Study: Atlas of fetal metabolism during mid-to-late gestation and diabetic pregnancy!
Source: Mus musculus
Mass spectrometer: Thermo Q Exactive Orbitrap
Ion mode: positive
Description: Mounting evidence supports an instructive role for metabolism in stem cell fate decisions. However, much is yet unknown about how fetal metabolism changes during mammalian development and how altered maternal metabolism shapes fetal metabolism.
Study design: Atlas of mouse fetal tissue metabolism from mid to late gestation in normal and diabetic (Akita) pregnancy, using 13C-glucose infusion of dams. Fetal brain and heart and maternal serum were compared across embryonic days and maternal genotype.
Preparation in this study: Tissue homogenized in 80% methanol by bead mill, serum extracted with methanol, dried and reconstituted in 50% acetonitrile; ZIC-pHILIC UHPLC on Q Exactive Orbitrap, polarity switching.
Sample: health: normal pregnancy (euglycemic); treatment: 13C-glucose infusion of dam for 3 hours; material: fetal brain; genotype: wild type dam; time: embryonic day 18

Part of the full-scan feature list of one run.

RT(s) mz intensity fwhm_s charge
746 212.0633 8.3e4 43 1
746 687.1104 7.2e4 30 1
746 212.0160 7.1e4 23 -
746 321.9287 6.5e4 17 -
746 383.2165 3.4e4 84 -
746 195.0876 3.1e4 116 -
746 344.2264 2.4e4 17 -
746 459.0482 1.5e4 30 -
746 394.1885 1.1e4 81 -
746 244.1901 8.9e3 279 -
749 496.1875 9.1e4 17 1
749 703.0758 2.3e4 23 -
749 212.0514 2.2e4 74 -
749 342.2019 2.1e4 30 -
749 244.1174 1.2e4 78 -
749 189.1136 8.2e3 66 -
753 366.0398 1.3e5 36 1
753 407.0540 5.0e4 30 1
753 423.0314 3.4e4 23 -
753 175.1367 3.4e4 34 -
753 175.1533 2.7e4 17 -
753 401.2467 1.7e4 74 -
753 442.0220 1.7e4 30 -
753 710.3628 1.4e4 44 -
753 429.0360 1.3e4 20 -
753 464.0175 9.7e3 20 -
756 386.2059 2.1e5 24 1
756 175.1105 2.0e5 20 -
756 158.0922 1.6e5 27 1
756 178.1287 9.5e4 27 1
756 175.1081 7.9e4 20 -
756 175.1290 6.0e4 23 -
756 175.1495 5.8e4 27 -
756 175.1030 5.6e4 13 -
756 175.1316 4.7e4 31 -
756 219.1083 4.6e4 27 -
756 518.1713 4.1e4 17 1
756 130.0975 3.3e4 23 -
756 388.0216 2.8e4 20 -
756 464.0032 2.3e4 23 -
756 212.0745 2.1e4 50 -
756 382.0140 1.9e4 33 -
756 243.1368 1.5e4 27 -
756 74.0236 1.3e4 27 -
756 114.0552 1.0e4 141 -
756 118.0518 1.0e4 37 -
756 134.0810 9.1e3 61 -
756 117.0660 8.9e3 256 -
756 218.1384 8.9e3 101 -
756 242.1575 8.7e3 44 -
756 87.0789 8.6e3 27 -
756 113.0711 7.8e3 41 -
759 123.0404 1.2e5 407 -
759 70.0651 4.6e4 23 -
759 253.0959 2.6e4 23 -
759 212.1154 2.4e4 53 -
759 125.0379 1.8e4 389 -
759 371.2116 1.5e4 13 -
759 179.0902 1.2e4 23 -
759 423.1818 1.1e4 23 -
759 160.1079 1.1e4 91 -
759 157.1083 1.0e4 20 -
759 171.0535 7.5e3 109 -
759 184.1335 6.7e3 16 -
762 175.0866 6.3e4 23 -
762 254.0918 3.2e4 23 -
762 213.0743 2.0e4 23 -
762 295.0771 1.8e4 20 -
762 391.0518 1.1e4 24 -
762 192.1593 9.8e3 27 -
762 82.0143 9.5e3 94 -
762 262.1432 8.4e3 238 -
762 73.0654 6.5e3 238 -
766 164.0667 2.0e5 387 1
766 175.1125 1.3e5 21 -
766 219.0825 7.6e4 23 -
766 238.1144 5.9e4 23 -
766 237.0807 3.2e4 27 -
766 621.0664 1.2e4 34 -
766 428.0357 1.1e4 48 -
766 221.0167 1.0e4 211 -
766 312.9996 9.1e3 194 -
766 570.9976 9.0e3 66 -
766 140.0211 8.1e3 218 -
766 224.1280 8.1e3 262 -
766 152.0704 7.3e3 200 -
766 117.1024 7.1e3 246 -
769 180.0442 4.0e4 251 -
769 212.1194 1.0e4 58 -
769 210.0610 8.6e3 74 -
769 176.9614 8.2e3 81 -
773 146.1650 5.9e4 452 -
773 275.0904 2.3e4 179 -
773 218.9839 1.7e4 162 -
773 291.0680 1.6e4 189 -
773 330.0723 1.3e4 76 -
773 218.1863 9.5e3 35 -
773 89.0714 8.5e3 255 -
776 212.0586 4.5e4 28 -
776 163.0327 2.1e4 221 -
776 124.0412 1.8e4 334 -
776 175.0540 1.7e4 28 -
776 257.1494 1.4e4 49 -
776 164.0083 1.0e4 81 -
776 400.8868 9.9e3 60 -
776 118.0526 9.0e3 263 -
776 313.9827 7.8e3 148 -
776 322.9096 7.3e3 145 -
776 99.0557 5.7e3 235 -
776 138.0661 4.9e3 212 -
780 274.0564 1.8e4 201 -
780 252.1628 1.8e4 28 -
780 189.0666 8.4e3 21 -
780 391.9598 7.9e3 127 -
780 148.0796 5.8e3 92 -
780 183.1015 5.4e3 201 -
780 221.0882 4.5e3 64 -
783 220.9249 1.6e4 197 -
783 242.9990 1.2e4 166 -
783 189.1623 1.2e4 24 -
783 290.0340 1.1e4 211 -
783 212.0687 8.9e3 32 -
783 211.1166 7.9e3 21 -
783 239.9320 7.7e3 205 -
783 158.9218 7.2e3 194 -
783 244.0332 6.4e3 71 -
787 142.9480 5.0e4 221 -
787 203.0064 3.0e4 158 -
787 190.1316 1.6e4 24 -
787 144.1130 8.4e3 28 -
787 123.0072 6.4e3 205 -
787 134.0447 5.6e3 204 -
787 264.1587 5.5e3 211 -
787 171.1203 5.4e3 159 -
787 215.0762 5.3e3 57 -
787 182.1174 4.8e3 17 -
790 212.1773 5.5e4 81 -
790 217.9497 1.6e4 180 -
790 201.9726 1.4e4 141 -
790 223.9540 1.3e4 208 -
790 180.0616 1.3e4 173 -
790 157.0800 6.6e3 71 -
790 154.0861 5.8e3 205 -
790 151.0865 5.7e3 215 -
790 200.1280 5.3e3 162 -
790 103.0870 5.2e3 173 -
790 100.0397 4.5e3 78 -
790 84.0449 4.5e3 42 -
793 451.1185 7.6e4 18 1
793 473.1010 3.2e4 18 1
793 179.0275 1.0e4 187 -
793 198.9430 7.4e3 145 -
793 260.0101 7.0e3 110 -
793 342.2013 5.4e3 99 -
793 169.0858 4.7e3 82 -
797 167.0469 4.9e3 61 -
797 104.0673 3.8e3 54 -
801 170.1287 4.0e3 18 -
804 212.1381 1.5e4 66 -
804 203.0525 1.3e4 194 -
804 149.0831 4.8e3 78 -
804 116.0021 4.4e3 46 -
808 197.0085 1.7e4 187 -
808 212.0511 1.2e4 78 -
808 177.9934 9.8e3 208 -
808 128.1070 5.1e3 221 -
808 370.2328 4.4e3 43 -
811 141.0508 4.9e4 235 -
811 223.9860 7.5e3 191 -
811 196.0392 4.7e3 128 -
811 155.9816 4.5e3 25 -
815 122.0064 4.8e4 228 -
815 100.0247 5.0e3 155 -
815 140.9590 4.3e3 36 -
815 168.0436 3.7e3 29 -
822 828.0888 4.5e3 36 -
822 212.1202 4.4e3 18 -
822 246.2425 3.6e3 28 -
825 212.0111 4.5e4 32 -
825 212.0641 3.0e4 57 -
825 219.9889 5.2e3 50 -
825 490.8919 5.0e3 21 -
825 121.9732 4.9e3 57 -
825 212.9855 3.9e3 39 -
829 257.9323 2.0e5 28 -
829 274.9587 6.7e4 28 -
829 262.8877 5.5e4 28 -
829 279.9142 3.2e4 28 -
829 284.8696 2.9e4 28 -
829 212.1356 1.4e4 39 -
829 306.8514 9.7e3 25 -
829 360.9054 9.6e3 21 -
829 320.9277 6.6e3 21 -
829 344.9280 6.6e3 21 -
829 278.8614 5.8e3 14 -
829 300.8433 5.7e3 14 -
829 303.9020 5.4e3 21 -
829 325.8841 4.5e3 14 -
833 325.8958 7.9e3 25 -
833 366.9098 7.3e3 18 -
